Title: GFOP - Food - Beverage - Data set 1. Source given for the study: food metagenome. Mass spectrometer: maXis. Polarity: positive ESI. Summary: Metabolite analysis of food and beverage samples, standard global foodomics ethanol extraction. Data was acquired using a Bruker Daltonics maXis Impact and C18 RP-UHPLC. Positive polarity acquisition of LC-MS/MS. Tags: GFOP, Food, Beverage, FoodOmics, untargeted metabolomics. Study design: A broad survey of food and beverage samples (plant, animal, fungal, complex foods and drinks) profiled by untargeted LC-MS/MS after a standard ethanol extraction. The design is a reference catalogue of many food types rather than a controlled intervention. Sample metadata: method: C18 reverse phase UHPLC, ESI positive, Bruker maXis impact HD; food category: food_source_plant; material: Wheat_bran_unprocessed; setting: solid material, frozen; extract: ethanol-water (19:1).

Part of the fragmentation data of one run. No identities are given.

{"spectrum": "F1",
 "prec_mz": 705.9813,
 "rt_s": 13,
 "peak_mz": [543.1356,365.1082,363.0723,602.0098,381.0787,544.1509],
 "RelativeIntensity": [100,95,89,51,51,44]}

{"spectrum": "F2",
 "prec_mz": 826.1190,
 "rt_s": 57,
 "peak_mz": [622.0284,188.0700,623.0309,205.0969,189.0724,624.0321,206.0987,540.0089,146.0612],
 "RelativeIntensity": [100,26,15,14,3,2,2,1,1]}

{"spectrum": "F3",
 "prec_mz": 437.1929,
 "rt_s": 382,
 "peak_mz": [437.1902,371.2147,369.1918,259.1172,247.0834,347.1600,303.1192,365.1584],
 "RelativeIntensity": [100,14,7,6,5,5,4,4]}

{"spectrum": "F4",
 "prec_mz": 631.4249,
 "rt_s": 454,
 "peak_mz": [353.1996,371.2072,337.1022,354.2057,335.1915,271.1195,631.4173,253.1079,353.1349,372.2202,287.1131,306.2762],
 "RelativeIntensity": [100,22,18,16,15,11,8,6,6,6,4,4]}

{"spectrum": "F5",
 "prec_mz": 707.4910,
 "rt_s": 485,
 "peak_mz": [707.4871,337.2067],
 "RelativeIntensity": [100,4]}

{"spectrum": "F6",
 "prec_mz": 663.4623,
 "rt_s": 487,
 "peak_mz": [663.4656,622.0306,291.2304,247.2034,623.0264],
 "RelativeIntensity": [100,22,7,6,4]}

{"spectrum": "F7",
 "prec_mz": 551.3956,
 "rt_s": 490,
 "peak_mz": [374.2570,337.2065,374.7596,197.1200,149.0129,206.1247,243.1421,338.2099,131.0023,375.2624,355.2156,167.0238,263.2382,393.2287,319.1959,337.2718,223.0492,338.2783,105.0714,376.2679,112.0294,161.1325,95.0840,244.1495,549.3832,137.1345,147.1170,313.2732],
 "RelativeIntensity": [100,69,39,29,25,23,14,11,11,10,9,7,7,6,6,6,4,3,3,3,3,3,2,2,2,2,2,2]}

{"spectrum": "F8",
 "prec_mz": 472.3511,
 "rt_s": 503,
 "peak_mz": [123.0444,307.1091,472.3497,363.1712,251.0465,124.0451,137.0568,111.0430,364.1746,252.0532,361.3141,419.2391,151.0744,291.2318,163.0691],
 "RelativeIntensity": [100,47,41,34,31,7,6,6,5,4,4,3,3,3,3]}

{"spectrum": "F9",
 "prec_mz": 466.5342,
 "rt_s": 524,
 "peak_mz": [188.0711,466.5345,151.0747,159.0914,403.3572,146.0600,205.0987,189.0739,404.3569,132.0806,123.0436,160.0951,130.0645,152.0808,170.0605,144.0804],
 "RelativeIntensity": [100,67,34,31,23,14,14,13,13,5,4,4,4,3,3,3]}

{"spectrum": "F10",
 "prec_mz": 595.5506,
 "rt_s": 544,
 "peak_mz": [188.0707,137.0589,389.3411,595.5474,205.0961,189.0719,144.0789,390.3454,146.0587,138.0652,206.1021,576.4060,200.0715,577.5434],
 "RelativeIntensity": [100,74,43,36,24,12,8,8,7,7,6,6,4,3]}

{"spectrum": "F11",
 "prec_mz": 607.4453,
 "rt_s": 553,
 "peak_mz": [403.3573,151.0757,404.3594,188.0691,152.0779,405.3622,205.0978,383.3707,384.3677,403.2978,184.0714],
 "RelativeIntensity": [100,78,30,12,8,5,5,4,2,2,2]}

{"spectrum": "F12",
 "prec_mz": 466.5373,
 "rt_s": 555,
 "peak_mz": [466.5332,123.0433,446.3742],
 "RelativeIntensity": [100,7,5]}

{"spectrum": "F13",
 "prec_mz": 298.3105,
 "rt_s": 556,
 "peak_mz": [298.3110,256.2619],
 "RelativeIntensity": [100,11]}

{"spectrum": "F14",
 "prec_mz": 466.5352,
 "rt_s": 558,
 "peak_mz": [466.5347],
 "RelativeIntensity": [100]}

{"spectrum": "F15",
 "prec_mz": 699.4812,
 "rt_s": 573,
 "peak_mz": [699.4734,575.5021,603.5390,601.5223,665.5989,599.4985,604.5423,602.5215],
 "RelativeIntensity": [100,12,10,8,5,4,4,4]}

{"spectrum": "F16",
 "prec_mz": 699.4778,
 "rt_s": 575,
 "peak_mz": [384.3254,401.3538,699.4756,665.5980,385.3310,666.5981,402.3572,355.3013,601.5265,575.4977,599.4982,603.5387,667.6108,131.0815,600.5116,386.3331,665.5168],
 "RelativeIntensity": [100,58,51,39,30,14,11,9,8,6,5,5,4,4,4,4,4]}

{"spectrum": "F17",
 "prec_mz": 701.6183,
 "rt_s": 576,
 "peak_mz": [384.3268,401.3524,385.3282,665.5963,698.4694,666.6003,402.3544,699.4807,355.2993,699.9818,698.9738,667.6114,601.5225,367.2969,600.5036,356.3127,666.5440,668.6401],
 "RelativeIntensity": [100,55,35,34,21,16,15,13,12,11,9,5,4,3,3,3,3,2]}

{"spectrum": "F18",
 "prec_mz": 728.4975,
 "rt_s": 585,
 "peak_mz": [728.4985,337.1034,600.5193],
 "RelativeIntensity": [100,5,2]}

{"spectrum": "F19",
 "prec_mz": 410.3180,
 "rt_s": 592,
 "peak_mz": [151.0752,191.1066,150.0674,189.0904,152.0808,206.1298,410.3193,177.0915,109.1015,203.1054,163.0754,121.1017,192.1111,218.1298,135.1169,137.1328,81.0715,205.1234,95.0861,123.0809,107.0850,147.1163,190.0965,163.1463,175.0759,203.1805,165.0911,175.1449],
 "RelativeIntensity": [100,28,27,16,13,8,7,6,5,5,5,5,5,5,4,4,3,3,3,3,3,3,3,3,3,3,2,2]}

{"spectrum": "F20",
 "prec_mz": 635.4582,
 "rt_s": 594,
 "peak_mz": [177.0547,431.3877,151.0744,145.0279,178.0573,432.3907,188.0702,179.0584,152.0809,146.0321,618.4430,149.0601,617.4399,205.1011,433.3949,117.0338],
 "RelativeIntensity": [100,24,14,14,11,7,2,2,2,1,1,1,1,1,1,1]}

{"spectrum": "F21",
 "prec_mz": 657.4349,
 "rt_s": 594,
 "peak_mz": [657.4337],
 "RelativeIntensity": [100]}

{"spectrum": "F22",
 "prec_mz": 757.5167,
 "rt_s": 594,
 "peak_mz": [757.5166,184.0735,755.4669,447.2917,117.0926,125.0012,185.0728,157.1034],
 "RelativeIntensity": [100,96,9,3,3,3,2,2]}

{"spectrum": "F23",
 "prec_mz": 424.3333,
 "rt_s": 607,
 "peak_mz": [165.0907,164.0833,205.1228,203.1065,166.0950,424.3337,81.0705,136.0885,137.0959,121.1003,191.1054,149.1326,177.0913,137.1321,95.0865,217.1241,220.1440,135.1151,123.1174,109.1024,219.1373,231.1400,107.0863,206.1277,189.0928,149.0961,147.1163,179.1073],
 "RelativeIntensity": [100,22,16,14,12,10,6,5,5,5,5,4,4,4,4,4,4,4,3,3,3,3,3,3,3,3,2,2]}

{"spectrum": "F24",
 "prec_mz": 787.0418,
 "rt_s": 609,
 "peak_mz": [787.0398,184.0736,785.5311,185.0760,784.5997,175.1324,177.0619],
 "RelativeIntensity": [100,53,20,5,3,3,2]}

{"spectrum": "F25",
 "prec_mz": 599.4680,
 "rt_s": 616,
 "peak_mz": [599.4656,319.2253,597.4529,320.2264,263.2359,544.4796,543.4816,109.1027,135.1188,95.0865,123.1156,175.1479,161.1308,596.3854,596.4472],
 "RelativeIntensity": [100,14,2,2,2,1,1,1,1,1,1,1,1,1,1]}

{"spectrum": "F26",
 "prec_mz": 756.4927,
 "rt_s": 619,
 "peak_mz": [756.4916,184.0727,733.4949,87.0444,306.2812,733.9977,649.4108,337.2749,475.2868,200.1192,533.3268,591.3926,185.0742],
 "RelativeIntensity": [100,19,4,3,3,3,2,2,2,2,2,2,2]}

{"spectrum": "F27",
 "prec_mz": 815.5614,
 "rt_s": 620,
 "peak_mz": [815.5605,813.5125,184.0732,737.5070,175.1301,389.2504,679.4556,675.6298,533.2672,313.1912,563.3674,535.2918,621.4199,680.4697,505.3343,634.5627],
 "RelativeIntensity": [100,12,5,2,2,2,2,1,1,1,1,1,1,1,1,1]}

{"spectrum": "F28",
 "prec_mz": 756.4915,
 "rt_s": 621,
 "peak_mz": [756.4894,184.0738,734.4979,733.9999,306.2799],
 "RelativeIntensity": [100,42,5,5,4]}

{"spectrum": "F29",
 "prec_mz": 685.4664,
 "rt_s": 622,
 "peak_mz": [685.4647,547.4730],
 "RelativeIntensity": [100,2]}

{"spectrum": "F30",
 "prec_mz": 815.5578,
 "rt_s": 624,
 "peak_mz": [815.5593,184.0729,673.6184,675.6348,177.0528,737.4941,813.5049,652.5965,813.6038],
 "RelativeIntensity": [100,15,4,4,4,4,3,3,3]}

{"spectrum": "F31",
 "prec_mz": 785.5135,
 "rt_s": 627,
 "peak_mz": [785.5131,184.0740,649.4150,533.3312,591.3710,203.1263,650.4187,185.0746,87.0453],
 "RelativeIntensity": [100,34,2,2,2,2,2,2,1]}

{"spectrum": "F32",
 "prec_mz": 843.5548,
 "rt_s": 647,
 "peak_mz": [843.5551,841.0762,87.0462,820.5567,707.4534,821.0514,599.5010,649.4219,823.5369,475.2838,591.3700,319.2119,592.3763,417.2402,200.1194,109.1018,117.0917,99.0829,476.2888,841.5661,600.5065,708.4570,533.3242,824.5415,184.0677],
 "RelativeIntensity": [100,3,3,2,2,2,2,2,2,2,2,2,2,1,1,1,1,1,1,1,1,1,1,1,1]}

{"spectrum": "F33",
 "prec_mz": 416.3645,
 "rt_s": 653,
 "peak_mz": [151.0752,150.0678,416.3656,191.1064,152.0803,177.0913,163.0756,122.0738,149.0948,192.1121,135.0806,164.0810,123.0813,107.0479,205.1237,414.3789,138.0656,124.0843,163.1140,95.0836,373.3055,161.0970,147.0847],
 "RelativeIntensity": [100,51,41,25,13,9,7,4,4,4,4,4,3,2,2,2,1,1,1,1,1,1,1]}

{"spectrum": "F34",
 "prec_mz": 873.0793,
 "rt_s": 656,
 "peak_mz": [873.0765,649.4080,475.2794,87.0448,533.3301,870.5991,534.3336,591.3636,870.0998,417.2507,157.1188,707.4579,229.1414,200.1228,823.5505,592.3708,869.7209,337.1633,650.4209,765.4949,593.3735],
 "RelativeIntensity": [100,4,3,2,2,2,2,2,2,2,2,2,1,1,1,1,1,1,1,1,1]}

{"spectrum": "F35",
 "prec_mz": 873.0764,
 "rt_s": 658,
 "peak_mz": [873.0744,591.3749,649.4178,707.4617,417.2466,87.0470,870.5942,850.0801,475.2780,601.5220,765.4908,229.1407,823.5366,117.0886,708.4559,399.2445,575.5028,513.3112,203.1280,871.1560,869.7233,849.5704,341.1974,766.5037,200.1230,603.5341,534.3384,870.5435],
 "RelativeIntensity": [100,3,3,3,3,2,2,2,2,2,2,2,2,2,2,2,2,2,2,2,2,1,1,1,1,1,1,1]}

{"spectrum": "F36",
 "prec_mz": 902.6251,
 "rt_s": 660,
 "peak_mz": [902.6216,157.1040,621.4268,117.0921,505.3366,737.4983,389.2537,215.1479,679.4609,175.1336,447.2942,738.5029,795.5457],
 "RelativeIntensity": [100,4,3,3,3,3,3,2,2,2,2,2,2]}

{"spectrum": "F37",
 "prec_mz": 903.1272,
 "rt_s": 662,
 "peak_mz": [903.1247,901.5993,273.1857,621.4244,244.1630,603.5387,175.1280,447.2809,563.3761],
 "RelativeIntensity": [100,20,3,3,3,3,3,2,2]}

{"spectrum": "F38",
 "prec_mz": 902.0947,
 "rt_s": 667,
 "peak_mz": [902.0981,475.2856,591.3784,899.1136,899.6262,200.1204,417.2431,707.4655,229.1422,823.5453,650.4249,765.4974,157.1230,649.4086,533.3129],
 "RelativeIntensity": [100,5,4,4,3,3,2,2,2,2,2,2,2,2,2]}

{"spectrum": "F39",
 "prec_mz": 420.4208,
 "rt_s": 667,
 "peak_mz": [420.4193,332.3320,168.1386,320.3218,108.0825,150.1295,221.0557],
 "RelativeIntensity": [100,12,11,4,4,3,3]}

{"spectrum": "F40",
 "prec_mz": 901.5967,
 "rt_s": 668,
 "peak_mz": [901.5975,591.3737,823.5390,157.1233,475.2837,417.2385,899.6278,881.5869,258.1568,533.3263,707.4585,261.1743,87.0448,649.4124,878.5903],
 "RelativeIntensity": [100,3,3,2,2,2,2,2,2,2,2,2,2,2,1]}

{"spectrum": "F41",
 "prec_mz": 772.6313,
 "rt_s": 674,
 "peak_mz": [592.5667,593.5703,610.5761,282.2787,611.5821,328.3189,594.5732,264.2668,574.5524,283.2822,612.5806,247.2412,329.3227,135.1194,575.5563,265.2737,300.2886,769.4777,121.1018,252.2683,310.3093,107.0861,149.1331,575.5117,576.5722,284.2833],
 "RelativeIntensity": [100,44,42,24,19,11,11,11,7,6,4,4,3,3,3,2,2,1,1,1,1,1,1,1,1,1]}

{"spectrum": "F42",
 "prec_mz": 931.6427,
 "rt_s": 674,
 "peak_mz": [931.6388,337.1680,244.1672,233.1768,447.2842,853.5504,679.4730,707.4619],
 "RelativeIntensity": [100,3,3,3,2,2,2,2]}

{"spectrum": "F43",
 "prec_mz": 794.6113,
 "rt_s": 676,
 "peak_mz": [794.6127,137.0565],
 "RelativeIntensity": [100,3]}

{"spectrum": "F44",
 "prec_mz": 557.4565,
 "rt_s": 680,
 "peak_mz": [557.4562,300.2902,280.2672,301.2970,306.2840,245.2251,303.2328,282.2821,123.1167,538.4547],
 "RelativeIntensity": [100,6,5,4,4,3,3,3,3,3]}

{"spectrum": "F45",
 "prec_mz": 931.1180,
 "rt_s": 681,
 "peak_mz": [931.1196,603.5421,533.3366,928.6412,417.2515,576.5156,338.1718],
 "RelativeIntensity": [100,4,4,3,3,3,2]}

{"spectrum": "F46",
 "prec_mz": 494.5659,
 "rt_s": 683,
 "peak_mz": [494.5654,491.2868],
 "RelativeIntensity": [100,4]}

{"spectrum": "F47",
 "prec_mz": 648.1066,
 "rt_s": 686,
 "peak_mz": [648.1064,380.2423],
 "RelativeIntensity": [100,3]}

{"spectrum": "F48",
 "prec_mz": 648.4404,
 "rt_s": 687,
 "peak_mz": [648.4417,632.0912,525.3560,438.2871,505.3314,380.2452],
 "RelativeIntensity": [100,3,3,3,2,2]}

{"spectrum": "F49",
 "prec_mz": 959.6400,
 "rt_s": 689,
 "peak_mz": [959.6377,957.1537,475.2866,707.4711,417.2466,605.5514,649.4120,603.5335,599.5107,738.5082,157.1205],
 "RelativeIntensity": [100,3,3,3,2,2,2,2,2,2,2]}

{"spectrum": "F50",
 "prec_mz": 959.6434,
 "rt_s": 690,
 "peak_mz": [959.6378,765.5059,957.6641,475.2858,707.4574,417.2502,601.5225,157.1232,175.1338,823.5449,649.4148,591.3707,117.0936,957.1644,605.5319],
 "RelativeIntensity": [100,4,4,4,3,3,3,2,2,2,2,2,2,2,2]}

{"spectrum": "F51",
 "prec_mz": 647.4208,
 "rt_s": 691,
 "peak_mz": [647.4219,632.0900,380.7529],
 "RelativeIntensity": [100,10,9]}
